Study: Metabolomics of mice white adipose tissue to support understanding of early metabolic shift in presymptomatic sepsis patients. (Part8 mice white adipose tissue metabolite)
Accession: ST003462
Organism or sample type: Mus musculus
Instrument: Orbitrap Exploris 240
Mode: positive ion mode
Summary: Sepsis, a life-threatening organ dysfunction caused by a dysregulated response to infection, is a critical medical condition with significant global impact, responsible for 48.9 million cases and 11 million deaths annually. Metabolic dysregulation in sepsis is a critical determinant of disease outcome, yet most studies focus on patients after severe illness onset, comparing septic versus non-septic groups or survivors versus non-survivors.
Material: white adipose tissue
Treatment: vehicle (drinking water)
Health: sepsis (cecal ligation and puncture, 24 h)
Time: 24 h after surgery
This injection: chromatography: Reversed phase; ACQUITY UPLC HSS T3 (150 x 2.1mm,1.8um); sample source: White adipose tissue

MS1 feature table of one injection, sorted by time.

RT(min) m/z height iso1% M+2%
13.87 181.987 8.0e4 - -
13.87 153.127 7.3e4 - -
13.87 207.174 7.0e4 - -
13.87 67.054 6.6e4 - -
13.88 206.988 7.5e4 - -
13.88 491.309 7.4e4 - -
13.88 143.107 7.3e4 - -
13.88 230.183 7.0e4 - -
13.88 359.243 6.8e4 - -
13.88 287.269 6.7e4 - -
13.89 609.380 1.0e5 58 -
13.90 564.359 8.0e4 - -
13.91 540.447 2.6e5 30 -
13.91 633.280 9.3e4 - -
13.91 131.070 7.5e4 - -
13.91 129.048 6.7e4 - -
13.91 237.185 6.6e4 - -
13.92 308.295 1.1e5 - -
13.92 631.393 8.5e4 - -
13.92 319.284 7.5e4 - -
13.92 193.122 7.1e4 - -
13.92 237.221 6.6e4 - -
13.94 670.233 2.3e5 30 -
13.94 784.585 7.7e4 - -
13.94 192.008 7.5e4 - -
13.94 168.102 7.3e4 - -
13.94 612.468 7.0e4 - -
13.95 489.314 7.4e4 - -
13.97 650.307 9.7e4 - -
13.98 496.421 3.2e5 31 -
13.98 691.350 6.9e4 - -
13.98 326.147 6.6e4 - -
13.99 85.101 8.3e4 - -
13.99 653.406 8.2e4 - -
13.99 565.855 7.3e4 - -
14.00 190.988 7.9e4 - -
14.00 174.962 7.6e4 - -
14.00 337.932 7.2e4 - -
14.00 148.097 6.9e4 - -
14.00 177.956 6.8e4 - -
14.01 587.868 8.3e4 - -
14.01 343.296 6.9e4 - -
14.02 649.303 3.1e5 - -
14.02 518.812 6.9e4 - -
14.03 654.259 5.5e5 31 -
14.04 452.395 3.1e5 21 -
14.04 521.829 7.2e4 - -
14.05 568.442 7.2e4 - -
14.05 350.327 6.9e4 - -
14.06 495.224 8.1e4 - -
14.07 303.289 2.6e5 - -
14.07 632.277 2.4e5 - -
14.07 391.342 8.3e4 - -
14.07 320.316 8.3e4 - -
14.07 233.175 7.9e4 - -
14.07 133.959 6.6e4 - -
14.09 408.368 2.1e5 - -
14.09 477.301 8.9e4 - -
14.09 103.050 8.1e4 - -
14.09 158.962 7.5e4 - -
14.09 420.405 7.0e4 - -
14.10 518.369 9.1e4 - -
14.10 434.852 7.3e4 - -
14.11 446.802 7.2e4 - -
14.11 154.123 7.2e4 - -
14.12 347.315 1.5e5 - -
14.12 297.242 7.0e4 - -
14.12 319.284 7.0e4 - -
14.13 337.272 9.1e4 - -
14.13 448.350 6.8e4 - -
14.14 364.342 1.6e5 - -
14.14 347.125 6.7e4 - -
14.14 337.932 6.6e4 - -
14.16 357.300 8.1e4 - -
14.16 206.988 6.6e4 - -
14.17 297.279 1.7e5 - -
14.17 379.282 1.1e5 - -
14.18 467.301 7.0e4 - -
14.18 97.101 6.6e4 - -
14.20 153.127 7.7e4 - -
14.21 257.247 7.9e4 - -
14.22 554.410 1.0e5 - -
14.22 524.415 7.2e4 - -
14.23 253.946 7.7e4 - -
14.23 469.329 7.5e4 - -
14.23 365.303 7.3e4 - -
14.23 119.086 7.1e4 - -
14.23 187.096 7.0e4 - -
14.24 237.185 8.0e4 - -
14.24 185.154 6.8e4 - -
14.25 804.488 9.1e4 - -
14.26 601.374 9.1e4 - -
14.26 300.290 7.0e4 - -
14.27 535.335 1.0e5 - -
14.28 193.159 6.6e4 - -
14.29 848.520 7.4e4 - -
14.32 104.071 7.1e4 - -
14.32 114.055 6.8e4 - -
14.33 551.345 8.6e4 - -
14.34 573.359 8.9e4 - -
14.34 184.133 7.7e4 - -
14.34 415.211 6.6e4 - -
14.36 595.371 9.1e4 - -
14.36 619.527 8.7e4 - -
14.36 154.123 8.3e4 - -
14.36 111.080 7.8e4 - -
14.36 67.054 7.5e4 - -
14.36 326.146 7.1e4 - -
14.36 163.075 6.8e4 - -
14.37 457.329 9.9e4 - -
14.37 579.361 7.9e4 - -
14.37 199.133 6.9e4 - -
14.37 549.455 6.8e4 - -
14.37 439.379 6.7e4 - -
14.38 475.173 8.4e4 - -
14.38 206.988 7.3e4 - -
14.39 565.855 7.4e4 - -
14.40 229.143 8.2e4 - -
14.40 117.018 7.0e4 - -
14.42 407.185 7.9e4 - -
14.42 506.191 7.2e4 - -
14.44 553.116 9.0e4 - -
14.44 183.174 7.3e4 - -
14.44 230.890 7.0e4 - -
14.45 371.226 9.3e4 - -
14.45 341.269 8.0e4 - -
14.45 369.384 8.0e4 - -
14.45 691.350 7.5e4 - -
14.45 694.496 7.5e4 - -
14.45 135.102 7.1e4 - -
14.46 181.987 8.3e4 - -
14.46 210.110 7.5e4 - -
14.47 265.180 7.6e4 - -
14.47 215.070 6.8e4 - -
14.47 143.107 6.8e4 - -
14.49 356.279 1.8e5 - -
14.50 326.147 7.9e4 - -
14.50 187.133 7.7e4 - -
14.50 225.111 7.1e4 - -
14.50 608.386 7.0e4 - -
14.50 287.269 6.9e4 - -
14.50 591.496 6.7e4 - -
14.51 152.969 6.7e4 - -
14.51 511.328 6.7e4 - -
14.52 244.227 7.6e4 - -
14.52 394.352 6.9e4 - -
14.55 543.841 9.2e4 - -
14.55 700.260 8.8e4 - -
14.55 285.206 6.7e4 - -
14.56 207.174 7.2e4 - -
14.57 445.288 6.9e4 - -
14.57 760.463 6.6e4 - -
14.59 85.101 6.6e4 - -
14.61 237.148 7.7e4 - -
14.61 177.956 7.6e4 - -
14.64 334.308 1.2e5 - -
14.68 206.988 7.9e4 - -
14.69 103.050 7.2e4 - -
14.70 218.211 6.8e4 - -
14.71 631.392 8.0e4 - -
14.71 535.335 7.8e4 - -
14.71 89.964 7.0e4 - -
14.72 521.829 9.0e4 - -
14.73 511.327 6.8e4 - -
14.74 380.337 8.7e4 - -
14.76 570.458 6.9e4 - -
14.77 367.281 2.4e5 - -
14.77 355.286 7.1e4 - -
14.77 587.868 6.8e4 - -
14.78 345.300 1.3e5 - -
14.78 327.289 9.2e4 - -
14.78 503.799 8.0e4 - -
14.79 532.710 6.6e4 - -
14.80 319.284 6.7e4 - -
14.83 87.077 2.0e5 - -
14.84 412.378 2.7e5 27 -
14.87 380.301 7.0e4 - -
14.90 305.245 9.1e4 - -
14.90 591.496 7.1e4 - -
14.92 628.195 5.1e5 56 41
14.92 242.211 7.0e4 - -
